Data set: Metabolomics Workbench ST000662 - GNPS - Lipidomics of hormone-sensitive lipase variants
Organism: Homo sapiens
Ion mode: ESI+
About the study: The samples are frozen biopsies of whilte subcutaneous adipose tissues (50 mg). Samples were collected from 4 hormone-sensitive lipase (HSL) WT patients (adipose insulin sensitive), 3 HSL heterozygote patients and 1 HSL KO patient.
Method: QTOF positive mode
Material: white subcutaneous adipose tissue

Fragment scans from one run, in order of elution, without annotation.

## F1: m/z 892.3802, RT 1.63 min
521.1412:5 550.1793:1 579.1529:1 594.1709:10 614.1773:7 615.1899:1 636.1555:2 637.1566:1 638.1596:70 656.1703:11 832.1904:7 874.5044:1 892.3837:100

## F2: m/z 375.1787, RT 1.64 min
146.8782:1 195.0370:2 217.0201:2 230.8945:2 232.9844:6 292.2581:3 293.0019:12 293.0208:3 293.1795:100 311.1894:9 314.9870:30 332.9958:2 334.0341:1 334.2018:13 375.1793:39

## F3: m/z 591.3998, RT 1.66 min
59.0646:14 193.1465:1 195.0366:4 221.1366:2 397.3371:2 450.3283:1 494.4107:6 494.4279:2 511.4423:10 513.2421:1 531.3270:2 531.4343:1 531.6945:5 533.3495:100 574.3875:1 591.4000:59

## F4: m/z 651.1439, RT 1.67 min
133.0826:1 147.0465:4 148.0503:2 184.0706:1 191.0731:2 192.0789:1 233.1205:1 441.0859:1 454.2586:3 496.1426:3 497.1452:3 498.1514:18 519.1440:1 542.1188:1 542.1456:6 543.1533:4 555.1461:4 556.1594:2 557.1657:51 571.1769:1 591.1664:2 592.1243:6 600.1441:4 615.1725:30 616.1804:50 618.1713:2 633.1696:2 651.1478:100

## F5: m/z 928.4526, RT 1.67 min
614.2520:1 616.1779:100 674.2294:26 734.2104:2 734.2352:1 734.2748:1 928.4499:21

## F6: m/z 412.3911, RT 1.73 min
59.0631:95 59.0866:10 84.0977:2 87.0418:6 117.0916:2 149.0236:1 149.0577:1 151.0891:2 207.1363:1 218.0216:3 232.9872:10 269.1725:4 293.1738:2 352.2019:16 377.1898:2 377.3011:7 395.2641:7 395.3167:16 395.3852:6 412.3879:100

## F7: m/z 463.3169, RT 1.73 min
59.0629:25 84.0831:2 120.0840:4 149.0913:2 195.0363:9 269.1395:4 343.1895:35 346.1719:6 383.3127:13 403.2435:5 405.2024:2 405.2195:2 421.2166:2 427.3551:8 430.0842:14 445.3149:5 445.3741:7 463.3125:100

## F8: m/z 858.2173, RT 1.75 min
532.3369:1 570.1674:4 614.1557:1 615.1804:1 616.1757:13 617.1533:1 617.1791:6 618.1770:3 619.1653:3 632.1678:3 633.1807:7 636.1693:1 646.1799:4 648.1205:1 664.1955:78 754.2378:2 773.3975:1 795.0766:1 798.1263:1 798.2419:3 798.3746:1 814.1186:1 825.1802:3 840.1742:2 858.2231:100

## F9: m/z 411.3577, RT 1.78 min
59.0634:26 70.0733:1 84.0812:6 109.1033:2 115.0857:3 116.9691:1 130.0848:2 147.1128:2 149.0232:5 217.0172:100 217.1087:1 232.9817:1 283.1136:1 293.0084:1 343.1973:1 348.3206:2 379.3339:1 394.2506:3 411.3572:60

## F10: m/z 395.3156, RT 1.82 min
57.0729:6 71.0884:7 85.1034:6 89.0612:7 121.1011:4 133.0867:8 137.0587:4 149.0602:4 151.0753:6 163.0748:5 177.0902:6 195.0361:4 195.1232:20 196.1254:10 201.0434:18 205.1227:4 219.1370:4 233.1536:5 247.1711:5 297.2051:5 325.2365:4 331.3014:4 339.2511:7 359.2927:10 377.3046:13 377.3313:4 378.3301:100 395.3160:100

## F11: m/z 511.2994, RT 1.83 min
60.0842:1 86.0980:4 104.1082:22 105.1111:6 125.0002:7 166.0623:2 184.0736:100 185.0763:31 258.1107:2 327.2908:2 328.2930:6 434.2746:3 493.3488:48 509.7434:5

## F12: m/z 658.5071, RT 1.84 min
89.0614:1 103.0765:1 133.0861:1 147.1016:2 177.1110:1 184.0728:1 213.2196:1 257.2479:1 301.2734:1 459.2854:1 498.1480:1 557.1606:3 558.1664:2 616.1772:8 617.1807:40 618.1825:1 641.4838:3 656.4255:1 658.5106:100

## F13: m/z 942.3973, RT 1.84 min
104.1081:3 510.3577:2 521.1379:3 532.3359:11 533.3398:5 548.3022:5 549.3074:2 557.1633:2 594.1663:5 600.4396:2 616.1772:18 617.1804:5 638.1293:1 638.1606:41 656.1771:6 660.1466:4 662.1451:3 748.2003:8 748.3376:4 802.4695:3 838.4221:2 839.3720:7 906.4731:2 912.2860:2 912.4138:2 912.4288:3 924.5594:2 942.3961:100

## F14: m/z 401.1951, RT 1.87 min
59.0614:1 59.0710:1 195.0365:2 240.2332:1 263.1332:1 283.1172:1 289.0659:1 319.1943:50 337.2031:2 341.0872:3 341.1124:1 341.1912:1 343.3083:1 360.2286:4 401.1969:100

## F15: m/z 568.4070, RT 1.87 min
104.1081:3 184.0733:15 327.2891:1 492.3450:8 508.7502:1 510.3561:100 568.4099:11

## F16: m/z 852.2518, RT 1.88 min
532.3371:2 557.1673:2 594.1691:1 616.1762:43 617.1883:2 618.1869:1 638.1514:1 658.2250:44 748.4214:1 794.2422:1 849.5500:1 852.2531:100

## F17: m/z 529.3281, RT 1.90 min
86.0985:2 104.1083:11 162.9463:2 181.0271:1 184.0727:2 240.0976:2 286.9410:1 309.2121:1 316.9507:2 327.2902:3 328.2973:1 346.0152:1 357.1810:1 366.1866:1 376.0288:1 433.2016:2 445.2013:4 446.1992:1 447.2874:1 489.2304:2 490.7880:1 492.2776:3 492.3447:15 493.3431:1 499.7941:6 500.2968:1 527.6529:1 529.3304:100

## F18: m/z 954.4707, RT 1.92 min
532.3362:1 533.3754:1 557.1642:2 616.1780:100 674.2295:29 896.4216:3 954.4702:15

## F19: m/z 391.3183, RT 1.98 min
57.0722:3 59.0635:16 71.0876:4 113.1328:4 116.9680:10 117.9724:5 121.0287:3 149.0231:100 151.0742:3 165.0917:6 167.0323:13 173.0950:2 177.0907:8 191.1037:3 195.0358:23 196.0394:10 197.0388:12 201.1264:2 205.1234:2 251.0466:11 251.1697:3 265.1792:3 279.1568:6 279.1989:3 309.2075:4 373.0611:9 373.3098:9 391.3195:22

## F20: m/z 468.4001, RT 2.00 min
59.0633:100 60.0676:9 60.0821:7 85.1059:3 100.1124:2 177.0903:2 195.0359:5 257.2306:2 296.2933:3 320.2276:4 327.2875:49 352.2166:4 362.3244:2 373.3053:2 408.2426:2 408.2775:3 408.3089:3 409.3372:4 415.3221:7 432.3593:2 433.0694:2 433.2700:3 433.3351:15 450.2990:15 450.3371:3 451.2829:6 451.3521:7 451.3735:3

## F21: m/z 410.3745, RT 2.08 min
57.0734:1 59.0632:65 71.0885:1 115.0763:1 149.0230:13 151.0740:1 165.0905:1 166.0949:1 167.0335:2 177.0902:1 178.0905:1 195.0370:1 217.0165:2 248.1706:1 261.1465:1 265.1794:1 266.1803:1 279.1606:1 322.2480:1 336.2619:1 352.3180:2 369.2126:1 374.3115:1 392.3194:2 393.2273:4 393.3189:1 393.3457:1 410.3746:100

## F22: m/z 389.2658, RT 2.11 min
114.9526:1 116.9688:36 134.9791:5 149.0238:1 152.9898:2 195.0366:100 329.0087:2 371.0551:19 389.2662:1

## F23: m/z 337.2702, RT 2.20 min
59.0630:8 84.0808:2 93.0723:1 101.1073:2 116.9681:1 119.0876:2 136.1190:1 143.1180:2 143.1553:7 149.0228:2 149.1330:1 153.1005:3 161.1380:3 195.0333:2 201.0474:2 225.1158:3 236.1434:2 263.2333:1 277.0232:6 279.0926:14 295.1954:13 295.2638:2 296.1969:100 301.2924:2 314.2054:4 319.1991:2 319.3000:2 337.2727:45

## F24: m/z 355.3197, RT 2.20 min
55.0580:1 67.0560:1 81.0710:2 95.0859:2 98.9770:1 109.1012:1 123.1156:2 133.1018:2 135.1215:1 147.1184:1 149.1313:1 161.1311:1 167.1436:2 175.1454:1 245.2254:8 263.2366:10 267.0010:2 268.2595:1 294.2680:2 295.1944:100 296.2013:4 309.3218:2 313.2056:8 337.2729:4 337.3084:6

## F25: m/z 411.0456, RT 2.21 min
217.0175:100 232.9866:1 295.1978:2 310.1721:4 327.0798:12 369.1259:9 411.0473:20

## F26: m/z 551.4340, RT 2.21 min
59.0630:1 184.0765:1 195.0344:4 232.9807:4 234.9851:3 295.1954:100 313.2056:10 402.8777:2 431.1076:1 431.1325:2 491.1304:4 491.1818:2 491.2302:17 493.2116:4 551.4379:75

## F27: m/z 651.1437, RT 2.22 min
184.0737:23 185.0769:6 489.2190:1 497.3411:1 541.1321:1 542.1367:5 547.2611:3 556.1392:1 556.1541:1 557.1659:2 569.1668:2 589.1684:1 589.2009:1 591.1962:2 592.1432:5 600.1416:1 607.3920:11 615.1705:23 616.1721:4 616.2044:1 618.1562:2 618.1838:1 622.1700:1 623.1909:1 633.1699:1 633.4255:6 634.2778:2 651.1479:100

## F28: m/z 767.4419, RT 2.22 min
448.9917:2 509.5854:2 511.1422:2 511.2050:100 529.2227:5 573.1644:3 616.1818:3 649.3868:1 649.4060:2 649.4240:2 666.3889:1 705.2198:2 707.1672:1 707.1929:1 707.2180:9 707.3304:2 707.3660:6 714.4728:2 767.4445:83

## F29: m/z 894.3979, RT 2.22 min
498.1547:1 521.1417:5 594.1691:10 638.1603:85 656.1672:11 894.4003:100

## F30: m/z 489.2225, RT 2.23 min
84.0812:1 101.1080:1 116.9707:1 146.8754:3 148.8869:5 195.0364:3 195.0479:1 232.2564:1 232.9829:27 237.0839:2 250.9950:4 251.0098:1 295.1345:3 295.2003:6 346.1380:2 387.1198:2 392.3381:1 429.1388:5 489.2238:100

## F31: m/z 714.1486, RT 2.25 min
537.1188:1 592.1535:1 595.1111:1 610.1432:6 616.1789:1 654.1257:100 672.1367:15 714.1472:82

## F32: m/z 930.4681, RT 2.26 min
616.1772:100 617.1802:1 674.2299:27 930.4699:16

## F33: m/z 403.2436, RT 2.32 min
59.0643:3 81.0761:1 107.0829:1 116.9708:1 125.0964:17 129.0220:2 149.0224:19 167.0369:3 185.0837:2 195.0343:4 209.0496:1 209.1302:3 217.0245:1 257.0076:1 258.0039:1 279.1696:1 285.1192:1 320.2169:2 321.2109:100 339.2244:11 340.9378:2 342.9391:2 343.1528:3 343.2652:2 362.2367:16 373.1990:1 385.3455:3 403.2479:16

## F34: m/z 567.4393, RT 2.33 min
59.0636:11 184.0786:1 195.0352:2 354.2537:1 373.3053:1 426.3310:1 485.2084:1 491.2975:1 507.2634:1 507.3127:1 509.3011:16 549.2643:1 549.4065:1 567.4380:100

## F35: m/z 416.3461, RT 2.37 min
59.0634:59 59.0911:2 129.0909:2 195.0369:3 222.1437:2 249.2083:2 304.0841:2 314.9836:3 333.1560:3 335.2765:4 353.3251:2 356.2598:2 356.2891:2 357.1879:4 358.2688:2 363.3290:3 371.2480:3 375.1617:2 375.2441:2 381.2115:2 381.2906:2 398.3117:6 399.1624:4 399.2206:3 399.2474:5 399.3258:3 399.3422:5 416.3453:100

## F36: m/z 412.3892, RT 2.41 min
59.0651:62 59.0751:10 59.0866:2 83.0875:2 87.0772:3 97.0676:4 98.9777:5 149.0263:12 193.0471:5 217.0184:29 218.0231:32 321.2162:6 327.2174:2 328.0715:8 371.2263:74 376.3204:32 394.3730:4 395.2307:11 395.2755:9 395.3148:9 412.3870:100

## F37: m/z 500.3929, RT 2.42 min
69.0725:5 71.0875:7 99.1199:4 139.1120:5 149.1397:5 157.1196:8 159.0648:7 167.1446:5 169.2009:6 176.0906:14 185.1510:9 199.1698:6 213.1494:8 213.1831:5 227.2036:5 241.2191:9 255.2288:12 269.2491:5 289.2856:6 307.2983:18 311.2557:5 325.3086:83 339.3257:22 374.9725:4 380.1467:4 415.1353:9 483.3578:19 500.3919:100

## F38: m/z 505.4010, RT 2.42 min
59.0642:14 59.0783:3 167.0319:1 181.0464:23 195.0356:3 217.0147:2 223.0254:3 385.3116:4 401.2478:1 401.2803:1 403.2112:1 404.2111:3 429.3354:6 443.2673:2 444.2482:5 444.2622:2 445.1389:1 445.2192:1 447.3435:4 447.3641:1 447.3828:1 461.2581:2 462.2673:11 464.2277:3 470.2834:1 487.3006:4 503.7832:1 505.3989:100

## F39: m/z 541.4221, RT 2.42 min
59.0633:39 59.0805:6 85.1016:2 89.0596:3 90.0635:4 133.0859:16 177.1108:4 195.0446:5 217.0179:2 232.9841:5 259.0584:5 286.2310:2 321.2193:2 327.1986:5 328.2055:8 330.3020:4 342.3165:2 421.2046:4 437.1888:72 479.2291:4 481.1968:28 481.2369:7 499.2689:4 500.2670:7 522.7675:3 523.4498:5 524.4213:70 541.4238:100

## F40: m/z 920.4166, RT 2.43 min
498.1506:1 521.1396:4 594.1677:9 636.1464:1 638.1593:75 656.1705:10 701.4286:1 917.5048:1 920.4165:100

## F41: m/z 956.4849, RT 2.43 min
614.2079:1 616.1768:100 654.1339:1 674.2296:30 701.4314:1 898.4352:2 956.4868:14

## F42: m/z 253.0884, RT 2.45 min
59.0642:50 88.9384:2 114.9523:3 116.9687:85 134.9790:7 152.9885:3 195.0360:100 253.0896:11

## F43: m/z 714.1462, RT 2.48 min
568.1193:1 595.1041:2 610.1414:7 616.1823:1 627.1055:1 642.1179:2 652.0733:1 654.1259:100 655.1392:1 672.1349:13 714.1464:74

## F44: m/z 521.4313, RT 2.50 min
59.0640:42 116.9668:1 167.0697:2 184.0701:2 195.0351:5 217.0170:3 238.9981:5 327.2251:3 403.3423:2 415.2534:2 463.2254:3 479.2046:1 480.2012:15 503.1701:5 503.3678:3 503.4083:3 521.4326:100

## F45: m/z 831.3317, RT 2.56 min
116.9671:6 134.9792:1 184.0730:1 195.0355:94 548.3102:1 616.1834:3 617.1803:1 618.9988:1 619.0134:1 619.0416:1 637.1631:6 637.1832:1 771.1051:7 771.3580:1 771.4240:2 777.4740:1 795.5571:2 813.0365:1 813.0818:1 813.4639:4 813.5522:6 831.3334:100

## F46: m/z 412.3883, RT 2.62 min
59.0648:93 59.0894:5 93.0710:2 100.1125:2 149.0250:3 184.0707:1 217.0184:4 218.0206:3 232.9836:5 279.0986:2 293.0020:6 311.1862:2 311.2136:2 350.2402:3 353.2588:3 371.2329:8 395.2337:2 395.2603:5 395.2884:7 395.3482:3 395.3852:5 412.3896:100

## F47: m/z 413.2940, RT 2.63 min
59.0633:21 59.0705:8 60.0700:2 98.9776:9 148.8917:6 157.0900:2 165.0943:2 171.0855:3 175.0425:6 219.0245:6 232.9838:19 293.0072:24 293.2254:2 301.1493:2 311.0142:3 312.2260:3 321.2056:3 347.2297:4 349.2395:19 351.2545:10 352.2545:3 353.3595:3 355.2248:4 395.2822:20 396.2425:3 396.2668:8 411.2117:4 413.2936:100

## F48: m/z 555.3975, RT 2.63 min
59.0650:26 59.0765:3 207.0314:5 266.9982:14 355.0748:25 372.0984:29 451.2411:14 453.3688:28 495.3714:14 538.4391:25 555.4025:100

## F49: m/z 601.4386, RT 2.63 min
59.0645:1 71.0878:1 87.0486:1 89.0614:4 117.0934:2 131.0672:1 133.0856:8 155.0982:1 177.1124:5 199.1260:1 221.1384:3 222.1508:1 265.1631:1 309.1894:1 313.3126:1 357.3317:2 385.8061:1 397.2442:2 441.2691:1 472.2854:1 480.8040:1 485.2902:1 541.2512:1 591.3506:1 592.9241:16 593.4277:3 599.5638:2 601.4394:100

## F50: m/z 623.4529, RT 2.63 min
89.0617:5 131.0731:1 133.0862:6 155.1026:2 177.1121:6 184.0740:2 221.1379:3 232.9832:3 309.1986:2 313.3146:2 353.2230:1 357.3496:2 371.0570:2 482.3575:6 489.2245:2 494.2964:2 545.2789:2 563.2327:2 563.2574:4 605.4188:3 606.4282:2 614.9401:18 615.4456:5 615.4612:1 621.4427:1 621.4832:2 621.5096:1 623.4546:100

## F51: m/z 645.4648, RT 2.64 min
89.0614:3 117.0930:2 133.0880:8 177.1093:3 195.0362:3 265.1642:3 311.2086:2 313.3041:3 315.2260:2 353.2143:2 364.3138:1 399.2353:3 451.1908:1 456.3487:2 524.8308:3 570.1593:3 585.1806:3 586.1822:3 587.2107:3 610.4356:4 616.1757:2 627.4131:2 627.9937:2 636.9630:10 636.9905:2 637.4567:9 643.4114:1 645.4644:100
